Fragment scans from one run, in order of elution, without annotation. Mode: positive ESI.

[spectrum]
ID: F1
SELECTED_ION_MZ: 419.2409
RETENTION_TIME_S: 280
MZ;Height
419.235;1000
417.241;133
417.206;116
417.137;57
401.195;52
400.243;102
399.242;112
383.273;62
348.218;50
329.143;58
321.194;52
306.167;64
281.139;77
279.085;49
261.127;49
248.131;52
233.079;79
229.135;83
228.135;103
227.134;94
227.058;56
213.090;54
189.119;52
183.104;49
171.110;61
111.073;60
109.107;88
98.031;48

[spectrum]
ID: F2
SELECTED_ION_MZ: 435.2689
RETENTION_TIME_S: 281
MZ;Height
435.270;1000
433.242;228
433.204;172
433.161;134
419.244;76
417.243;98
415.217;68
399.264;83
389.265;74
361.275;78
323.209;94
317.126;79
312.163;67
305.192;65
292.155;73
283.172;62
275.131;76
265.143;64
259.164;66
237.133;87
233.074;112
228.141;67
217.143;71
198.183;84
189.100;78
158.093;87
97.069;78
96.048;71

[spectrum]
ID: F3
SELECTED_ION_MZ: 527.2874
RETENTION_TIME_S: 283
MZ;Height
527.283;1000
525.302;266
525.251;217
498.188;143
471.272;164
439.204;205
387.168;261
369.169;148
365.100;205
345.127;141
335.213;164
333.177;143
333.045;146
319.083;171
297.170;171
267.151;141
265.115;164
263.080;315
261.112;327
253.059;182
251.082;161
233.071;174
195.085;289
169.115;299
169.078;276
159.083;156
133.095;177
93.051;169

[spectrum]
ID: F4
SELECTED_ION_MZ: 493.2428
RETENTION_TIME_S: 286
MZ;Height
493.241;1000
491.277;145
490.290;44
477.306;50
475.329;35
475.305;38
459.226;42
425.089;35
391.200;43
337.089;40
333.180;32
271.179;40
265.185;46
249.114;38
245.163;36
223.137;43
217.131;51
211.094;35
208.092;34
197.949;36
190.074;40
180.114;42
176.120;37
154.055;42
144.109;36
137.059;35
135.122;38
127.075;48

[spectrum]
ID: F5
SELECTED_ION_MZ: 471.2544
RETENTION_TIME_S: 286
MZ;Height
471.251;407
469.257;593
469.160;181
468.298;184
455.270;211
454.283;190
453.268;467
453.243;461
327.152;169
318.250;193
313.178;184
294.172;214
282.746;163
263.106;238
261.113;1000
245.115;470
233.068;343
227.129;994
217.151;196
187.094;223
181.126;331
175.093;181
163.114;175
138.027;208
125.098;292
123.079;163
121.107;238
107.052;169

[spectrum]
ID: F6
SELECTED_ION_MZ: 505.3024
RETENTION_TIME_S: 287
MZ;Height
503.304;462
503.236;122
487.289;332
433.231;219
416.224;173
415.236;1000
402.221;153
401.225;258
351.182;135
343.166;93
337.102;122
329.153;185
318.188;135
309.171;108
305.198;237
295.192;108
293.175;194
293.129;144
269.177;125
233.077;120
231.152;113
219.124;162
215.130;466
202.121;140
201.111;300
183.104;375
147.058;154
129.055;258

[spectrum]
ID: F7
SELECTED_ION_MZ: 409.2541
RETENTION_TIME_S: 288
MZ;Height
409.254;1000
407.240;205
407.199;97
391.231;44
375.227;41
373.131;43
367.169;42
349.168;57
335.181;46
325.203;46
323.229;40
319.236;46
309.129;51
291.128;60
291.039;45
281.244;45
277.107;41
239.138;53
235.150;61
227.123;39
211.098;45
195.102;39
177.126;52
159.084;43
157.089;42
127.088;43
122.102;43
99.039;53

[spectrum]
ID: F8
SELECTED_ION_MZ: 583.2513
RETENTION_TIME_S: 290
MZ;Height
581.331;60
581.266;31
339.110;108
338.108;188
337.239;54
337.181;42
337.105;1000
336.228;37
335.220;101
335.188;51
269.139;47
267.154;66
265.145;36

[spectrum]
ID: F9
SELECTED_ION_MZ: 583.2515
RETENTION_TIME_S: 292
MZ;Height
581.348;318
581.266;268
580.353;227
580.271;112
545.310;90
466.261;108
373.187;126
371.147;107
338.113;223
338.092;236
337.210;79
337.105;1000
337.024;122
335.219;123
277.180;136
270.147;111
269.139;91
267.155;177
263.154;79
251.127;86
247.160;76
229.107;100
229.074;82
228.103;72
227.123;123
219.104;82
167.109;96
95.084;89

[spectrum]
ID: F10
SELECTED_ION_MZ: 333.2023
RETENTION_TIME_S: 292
MZ;Height
333.201;1000
331.197;55
317.177;26
316.223;35
315.215;25
315.118;29
314.196;26
297.221;29
297.054;32
296.236;23
295.218;23
280.235;46
279.233;91
277.215;34
259.150;25
259.069;23
236.082;27
229.044;26
223.095;57
183.064;25
171.045;25
150.064;70
149.061;499
135.115;24
113.097;28
111.086;29
109.104;35
105.035;23

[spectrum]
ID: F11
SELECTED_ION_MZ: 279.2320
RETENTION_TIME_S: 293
MZ;Height
279.236;1000
277.173;93
261.219;122
245.230;87
244.224;94
237.139;105
235.165;84
233.225;154
222.139;115
201.081;105
197.155;76
192.148;76
191.122;87
181.118;105
179.139;72
175.159;91
167.149;91
149.099;123
147.112;77
131.085;125
121.099;77
114.080;91
113.097;163
109.070;113
101.060;86
99.059;96
95.090;125
93.069;89

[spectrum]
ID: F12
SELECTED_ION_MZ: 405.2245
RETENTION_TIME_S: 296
MZ;Height
403.241;292
369.174;196
365.164;174
363.014;183
351.252;1000
344.182;270
341.098;167
290.098;251
279.149;235
269.192;193
255.202;248
249.118;212
247.137;199
247.085;170
246.159;225
237.133;222
231.046;270
229.148;737
229.124;174
228.139;167
177.119;170
169.121;225
155.099;183
143.106;203
131.081;174
127.109;206
109.099;228
95.078;174

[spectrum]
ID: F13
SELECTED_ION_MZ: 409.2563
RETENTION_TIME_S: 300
MZ;Height
409.259;1000
407.229;72
391.243;28
391.211;30
389.232;32
383.153;30
375.297;47
357.243;45
343.179;29
301.094;29
297.122;35
295.141;29
254.968;40
254.144;32
241.077;29
239.102;29
233.082;44
232.147;43
229.152;28
222.157;29
209.160;34
207.107;30
183.141;43
127.078;31
123.113;32
123.089;34
123.032;34
107.088;45

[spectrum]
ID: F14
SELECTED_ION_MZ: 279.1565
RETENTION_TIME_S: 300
MZ;Height
279.159;1000
277.219;188
261.220;123
259.194;66
245.231;69
235.090;85
233.234;89
233.185;62
223.173;65
222.122;76
207.115;76
204.097;70
199.142;69
199.034;85
180.044;69
178.137;63
169.124;65
164.111;62
163.113;77
159.123;85
153.103;88
141.129;70
141.092;89
139.154;62
135.114;90
124.994;72
121.100;62
107.089;65

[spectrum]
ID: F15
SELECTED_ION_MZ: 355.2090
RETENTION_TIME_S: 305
MZ;Height
355.208;1000
353.219;191
338.044;62
337.219;102
335.184;93
321.193;74
319.210;66
305.088;68
293.197;69
281.210;62
279.236;68
263.145;68
254.128;72
252.137;69
237.139;64
228.131;68
209.136;89
209.083;147
197.077;107
193.122;69
182.087;69
181.123;88
170.129;66
167.096;114
147.082;64
141.085;68
119.088;92
100.051;74

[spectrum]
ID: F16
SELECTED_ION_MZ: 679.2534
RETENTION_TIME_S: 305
MZ;Height
677.372;52
369.092;30
367.150;30
366.146;217
365.139;1000
338.112;115
337.104;388
336.215;42
335.223;112
335.176;35
297.205;41

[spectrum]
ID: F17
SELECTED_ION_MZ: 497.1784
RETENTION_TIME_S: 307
MZ;Height
497.171;1000
495.270;77
481.285;55
480.311;65
461.204;58
452.252;69
427.312;55
409.216;59
383.220;60
382.095;85
380.205;72
377.167;69
365.169;67
337.112;133
337.017;60
313.231;62
308.200;56
277.069;202
267.134;50
253.142;97
249.178;69
239.170;60
233.079;171
233.053;70
227.069;60
188.999;55
163.067;70
137.091;64

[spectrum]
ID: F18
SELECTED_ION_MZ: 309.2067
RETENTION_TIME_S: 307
MZ;Height
307.152;130
307.134;130
293.253;101
293.221;139
292.189;95
291.197;1000
285.077;98
282.199;124
265.229;124
265.180;142
263.191;113
251.245;133
249.135;197
221.026;101
193.109;280
191.127;101
181.163;98
169.047;205
160.997;145
153.129;168
151.056;130
140.991;176
123.080;171
113.083;150
99.036;127
96.053;150
95.047;179
95.014;101

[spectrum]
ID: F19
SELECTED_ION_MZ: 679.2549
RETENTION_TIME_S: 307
MZ;Height
677.439;55
677.393;53
677.296;33
664.314;32
393.222;33
368.197;38
367.200;64
367.133;39
366.140;347
365.138;1000
363.208;40
355.177;34
339.118;41
338.110;73
337.235;64
337.103;530
337.003;37
336.205;33
335.224;201
249.139;31

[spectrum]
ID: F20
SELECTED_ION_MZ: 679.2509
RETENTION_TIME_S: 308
MZ;Height
677.421;30
677.323;45
367.253;32
367.162;32
366.138;169
365.209;45
365.136;1000
365.021;31
338.105;105
337.104;464
335.222;48
335.201;35
245.140;34

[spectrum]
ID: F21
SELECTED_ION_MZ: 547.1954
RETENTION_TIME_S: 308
MZ;Height
545.343;349
545.275;138
544.330;66
544.287;90
531.316;90
517.050;59
459.312;61
438.247;80
404.103;59
387.248;114
375.148;67
357.222;61
349.194;61
338.109;147
338.088;182
337.102;1000
335.221;154
333.208;93
262.062;57
249.151;56
249.118;78
245.125;79
234.076;112
233.069;136
179.075;66
157.102;60
115.911;68
95.006;58

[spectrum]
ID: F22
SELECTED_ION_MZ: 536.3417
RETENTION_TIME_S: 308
MZ;Height
534.327;625
534.290;417
533.317;1000
533.259;393
519.354;381
519.330;464
502.307;417
501.316;476
467.143;369
415.223;590
353.199;369
351.272;584
337.228;411
337.109;577
335.206;405
318.205;363
295.139;405
291.193;738
277.207;554
261.117;798
251.131;387
233.079;744
213.129;423
202.100;441
193.104;369
129.058;357
123.046;518
99.047;369

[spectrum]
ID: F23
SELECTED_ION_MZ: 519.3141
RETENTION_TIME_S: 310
MZ;Height
517.320;1000
517.280;704
517.251;622
503.293;273
501.271;465
463.224;240
459.306;228
454.306;243
447.248;255
415.233;641
349.181;214
337.116;345
333.200;243
308.167;225
308.149;217
299.193;273
265.144;315
263.105;214
261.103;438
244.196;259
235.029;251
221.158;225
217.103;247
215.136;300
209.102;322
205.124;262
165.085;285
99.046;225

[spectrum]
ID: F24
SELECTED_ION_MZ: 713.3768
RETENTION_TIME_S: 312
MZ;Height
713.374;1000
711.407;18
711.359;17
642.323;22
641.318;30
641.261;25
535.320;14
495.261;17
441.217;20
438.193;30
437.202;21
423.198;14
405.214;15
403.210;18
399.178;18
398.193;16
397.225;88
396.117;18
365.119;14
353.204;18
338.106;15
337.235;18
337.106;19
336.222;14
291.153;18
239.141;16
205.047;14
177.054;49

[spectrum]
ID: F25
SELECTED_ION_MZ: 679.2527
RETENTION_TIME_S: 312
MZ;Height
677.456;42
493.222;33
367.218;38
367.180;82
367.151;48
366.142;283
365.134;1000
363.154;33
338.112;57
337.236;51
337.104;470
267.142;38

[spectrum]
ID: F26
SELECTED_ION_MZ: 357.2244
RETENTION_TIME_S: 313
MZ;Height
357.225;1000
355.274;179
355.194;98
339.261;81
339.219;84
331.144;91
323.217;155
318.175;84
305.215;127
301.087;68
295.154;89
292.241;76
281.152;73
268.170;84
259.178;71
240.190;80
221.076;67
190.096;86
189.114;89
185.112;66
179.074;68
176.140;67
175.097;86
163.073;212
127.110;75
125.102;67
113.094;76
104.020;108

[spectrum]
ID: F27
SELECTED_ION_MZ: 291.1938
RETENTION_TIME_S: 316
MZ;Height
275.184;1000
273.186;651
273.138;311
250.026;349
247.205;500
247.068;547
245.745;293
245.287;311
239.179;462
218.157;368
207.120;434
195.124;396
189.120;387
183.138;378
180.099;500
172.091;462
158.098;500
155.112;802
151.068;387
121.104;538
109.095;529
94.077;595
91.043;359
85.066;585

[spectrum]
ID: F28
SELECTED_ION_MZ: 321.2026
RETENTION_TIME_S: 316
MZ;Height
321.202;1000
319.308;38
319.224;28
319.189;21
319.152;19
315.189;19
305.217;18
305.166;17
303.231;25
303.171;24
285.220;19
279.130;31
259.174;69
241.148;18
231.170;15
221.039;17
207.122;19
207.100;21
207.032;18
191.118;19
188.072;29
177.099;19
153.027;19
133.066;32
121.069;23
105.055;21
99.078;14
85.020;14

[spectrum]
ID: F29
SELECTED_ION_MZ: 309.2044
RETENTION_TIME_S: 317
MZ;Height
293.212;155
293.182;256
293.156;157
292.211;233
291.190;1000
277.121;130
275.204;282
271.169;229
263.199;174
233.148;167
227.038;145
219.166;138
207.137;184
207.118;322
193.123;750
191.103;123
188.913;140
188.114;157
185.081;147
181.119;236
179.107;201
179.092;128
174.086;199
167.140;150
165.089;135
141.132;204
109.068;142
99.080;140

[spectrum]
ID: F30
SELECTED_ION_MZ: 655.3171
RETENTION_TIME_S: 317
MZ;Height
653.447;84
653.353;127
653.311;83
652.341;107
621.333;72
468.193;71
411.249;86
387.227;73
377.170;115
353.236;79
343.192;89
343.132;91
341.185;160
340.120;78
339.113;203
338.107;1000
337.229;207
337.104;771
337.013;88
307.206;74
283.090;75
241.156;79
227.128;148
209.156;81
199.135;88
189.115;96
189.094;86
115.084;70

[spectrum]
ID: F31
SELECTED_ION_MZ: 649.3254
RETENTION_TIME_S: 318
MZ;Height
338.244;43
338.107;135
337.231;114
337.105;1000
336.222;95
335.218;466
333.199;42

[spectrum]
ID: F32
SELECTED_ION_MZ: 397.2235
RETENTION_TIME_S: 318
MZ;Height
397.218;1000
395.331;96
395.201;86
380.237;146
379.325;84
379.232;120
309.998;86
307.216;86
301.155;82
261.108;122
259.173;105
255.183;82
254.251;96
244.013;82
239.055;89
235.137;94
231.095;101
226.136;88
213.107;88
208.179;110
207.132;86
197.070;100
191.111;101
181.023;91
169.091;88
161.134;98
134.102;84
127.111;82

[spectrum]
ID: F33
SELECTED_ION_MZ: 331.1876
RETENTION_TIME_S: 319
MZ;Height
329.168;253
329.133;314
313.267;160
311.166;148
298.165;166
295.222;416
289.101;201
278.223;308
277.222;340
271.162;174
265.226;195
265.172;198
238.193;195
221.227;154
213.086;206
185.082;163
173.092;174
173.075;163
165.053;235
155.106;163
150.076;215
149.060;1000
149.037;148
125.099;416
119.081;192
110.102;145
109.092;160
91.046;163

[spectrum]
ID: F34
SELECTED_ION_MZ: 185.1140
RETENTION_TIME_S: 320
MZ;Height
185.113;1000
167.116;59
163.117;79
143.962;56
123.118;82
109.105;118
109.066;74

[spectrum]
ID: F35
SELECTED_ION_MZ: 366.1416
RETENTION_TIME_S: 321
MZ;Height
366.142;1000
364.254;150
362.218;48
349.233;100
311.197;70
249.142;337
245.013;48
243.206;53
243.088;48
232.089;52
219.174;94
216.158;65
214.115;59
211.091;110
211.069;117
207.172;47
207.061;59
203.139;48
195.066;70
193.099;66
191.111;57
177.121;57
171.114;53
165.109;55
161.103;91
151.082;63
145.100;63
85.062;68

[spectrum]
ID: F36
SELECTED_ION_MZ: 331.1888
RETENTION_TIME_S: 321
MZ;Height
329.263;93
329.221;101
329.182;138
311.206;90
295.229;253
279.247;87
277.224;202
277.201;175
251.205;121
247.090;106
231.218;159
229.075;236
224.121;84
195.137;109
193.111;147
190.157;98
174.123;146
173.140;100
173.119;236
165.125;194
149.061;1000
149.020;89
141.136;95
127.114;89
113.060;101
111.076;101
109.100;98
93.073;182

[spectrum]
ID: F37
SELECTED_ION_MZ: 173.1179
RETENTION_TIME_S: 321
MZ;Height
173.114;1000
156.114;234
155.103;214
155.076;80
146.081;177
110.110;184
109.104;686
93.068;194

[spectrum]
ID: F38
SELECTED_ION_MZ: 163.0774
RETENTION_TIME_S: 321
MZ;Height
107.075;242
105.035;1000
102.135;79

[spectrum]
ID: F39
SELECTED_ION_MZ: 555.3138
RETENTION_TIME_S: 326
MZ;Height
555.312;1000
553.321;33
539.333;20
539.238;20
537.344;21
535.218;21
520.301;27
499.289;19
460.148;23
428.059;37
408.241;23
337.094;28
293.205;26
291.185;23
241.146;39
227.128;34
223.071;19
214.155;20
189.099;42
161.110;21
155.101;22
150.059;30
149.061;160
149.012;33
97.103;21
95.053;22
93.070;25
91.066;20

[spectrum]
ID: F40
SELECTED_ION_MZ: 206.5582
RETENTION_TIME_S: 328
MZ;Height
197.034;73
197.011;168
189.164;277
179.127;135
179.008;124
149.089;175
149.038;146
143.984;128
141.129;150
133.986;186
125.973;190
109.104;277
107.078;255
105.033;1000
99.049;182
95.053;55

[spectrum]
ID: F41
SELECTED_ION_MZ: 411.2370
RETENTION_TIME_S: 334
MZ;Height
409.233;529
393.258;824
391.266;471
389.209;471
371.180;941
357.240;471
303.214;559
281.180;657
279.124;490
275.197;500
275.078;471
271.076;667
270.173;833
263.159;461
261.231;559
259.068;549
244.214;813
243.146;451
229.047;461
225.115;520
215.043;510
197.107;726
183.139;520
181.122;981
164.069;520
163.077;1000
162.098;471
133.095;667

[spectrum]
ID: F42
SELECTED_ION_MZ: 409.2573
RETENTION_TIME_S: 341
MZ;Height
409.259;1000
407.246;366
407.210;363
407.139;239
393.253;179
392.251;441
391.274;222
391.226;481
389.264;216
373.236;199
371.201;213
301.175;199
293.149;225
291.188;187
282.167;202
275.060;161
269.120;305
255.111;222
235.210;170
225.066;187
221.131;202
201.026;170
189.105;179
188.039;187
188.013;170
167.112;187
151.066;179
123.079;156

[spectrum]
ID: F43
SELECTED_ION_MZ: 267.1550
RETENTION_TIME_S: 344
MZ;Height
267.157;1000
251.207;65
251.179;151
249.190;26
249.133;122
239.088;80
231.216;131
223.152;33
210.030;44
207.174;80
205.194;79
203.110;87
194.165;70
183.136;62
178.144;49
177.155;63
175.112;52
171.843;29
169.085;70
165.125;103
154.997;65
137.140;52
123.107;73
121.096;26
97.097;55
96.090;63
81.050;25

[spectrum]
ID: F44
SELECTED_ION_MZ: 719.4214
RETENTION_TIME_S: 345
MZ;Height
702.416;295
701.417;263
701.357;144
630.354;212
629.356;453
616.335;135
615.312;325
543.288;119
501.309;157
429.248;186
416.243;85
416.201;102
415.242;428
409.116;92
401.230;203
392.244;346
391.246;1000
365.132;121
351.119;181
337.113;154
305.191;128
219.122;85
215.127;440
201.113;498
191.109;85
183.102;143
147.066;119
101.063;136

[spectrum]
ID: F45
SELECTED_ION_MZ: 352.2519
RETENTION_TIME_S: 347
MZ;Height
352.257;769
350.200;1000
350.170;769
335.205;414
321.122;538
310.173;721
305.219;635
290.179;538
288.097;394
285.233;414
279.253;807
279.226;567
278.212;538
277.222;750
277.185;442
265.130;586
261.203;394
243.208;682
233.237;644
233.196;702
219.095;423
207.180;548
185.140;586
183.122;577
173.134;471
153.093;404
151.116;404
109.026;682

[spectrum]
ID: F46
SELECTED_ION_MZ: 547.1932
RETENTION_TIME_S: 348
MZ;Height
545.346;120
545.291;60
530.498;38
527.333;43
505.215;36
491.327;33
383.252;45
379.727;45
338.248;38
338.112;130
338.072;60
337.107;1000
335.211;42
335.178;47
335.116;33
291.182;40
285.185;32
283.216;30
275.201;62
261.095;54
246.137;34
245.144;56
234.081;38
233.080;127
204.075;35
196.154;31

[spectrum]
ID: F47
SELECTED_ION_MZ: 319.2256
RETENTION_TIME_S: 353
MZ;Height
319.221;1000
317.214;33
317.129;22
303.247;27
302.190;32
301.220;211
301.192;87
301.157;27
300.131;61
282.189;36
271.863;35
249.220;25
225.146;34
221.220;27
207.132;37
203.009;37
199.147;44
189.082;31
165.124;12
150.060;23
150.034;38
134.041;33
111.114;50

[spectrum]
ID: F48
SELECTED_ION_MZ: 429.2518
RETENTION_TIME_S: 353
MZ;Height
429.247;1000
427.357;321
411.366;374
409.325;233
334.162;190
321.259;216
301.193;171
289.194;187
273.224;171
227.132;236
216.128;154
215.132;475
210.130;174
206.987;213
199.134;157
185.087;154
184.127;269
181.168;157
177.044;161
167.096;203
167.031;157
155.117;177
155.051;154
148.064;223
129.033;193
95.087;426
86.106;229
85.103;174

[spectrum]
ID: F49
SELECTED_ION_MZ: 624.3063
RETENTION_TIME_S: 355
MZ;Height
624.305;1000
622.391;35
622.026;154
621.355;48
621.304;69
603.396;29
586.364;36
453.244;29
435.265;33
428.331;31
416.221;33
399.339;31
394.955;29
365.148;32
363.121;29
337.112;133
309.105;34
307.151;31
306.164;31
303.197;30
302.206;30
301.222;122
301.185;49
297.202;31
295.223;38
261.097;56
209.079;32
171.105;36

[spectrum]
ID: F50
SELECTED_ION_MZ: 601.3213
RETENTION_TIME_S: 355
MZ;Height
601.326;355
599.334;499
599.205;193
598.331;179
529.256;259
415.218;193
401.240;168
391.213;179
366.140;281
365.146;1000
364.227;196
361.227;209
337.112;518
320.227;201
319.218;220
307.199;168
289.158;174
283.149;187
283.121;174
261.116;441
261.086;298
256.149;168
255.228;198
229.161;179
227.127;190
207.118;231
201.117;532
129.056;174

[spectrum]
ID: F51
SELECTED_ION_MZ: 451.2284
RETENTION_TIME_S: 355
MZ;Height
449.297;426
449.251;1000
449.207;324
433.299;141
431.213;113
421.169;135
416.331;115
393.275;119
370.240;126
355.262;113
335.157;194
292.193;137
291.141;137
289.120;148
281.109;139
273.157;121
273.139;128
266.148;135
264.169;108
250.113;205
249.115;530
237.148;199
201.155;172
200.147;159
200.041;137
197.055;113
131.096;119
111.073;117

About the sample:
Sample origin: Homo sapiens
Acquired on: maXis
Preparation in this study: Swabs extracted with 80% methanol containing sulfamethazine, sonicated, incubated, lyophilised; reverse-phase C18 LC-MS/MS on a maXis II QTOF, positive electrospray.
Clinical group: deceased
Method: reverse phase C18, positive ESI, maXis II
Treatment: decomposition of donor body outdoors
Extract: 80% methanol
Material: skin swab
Project: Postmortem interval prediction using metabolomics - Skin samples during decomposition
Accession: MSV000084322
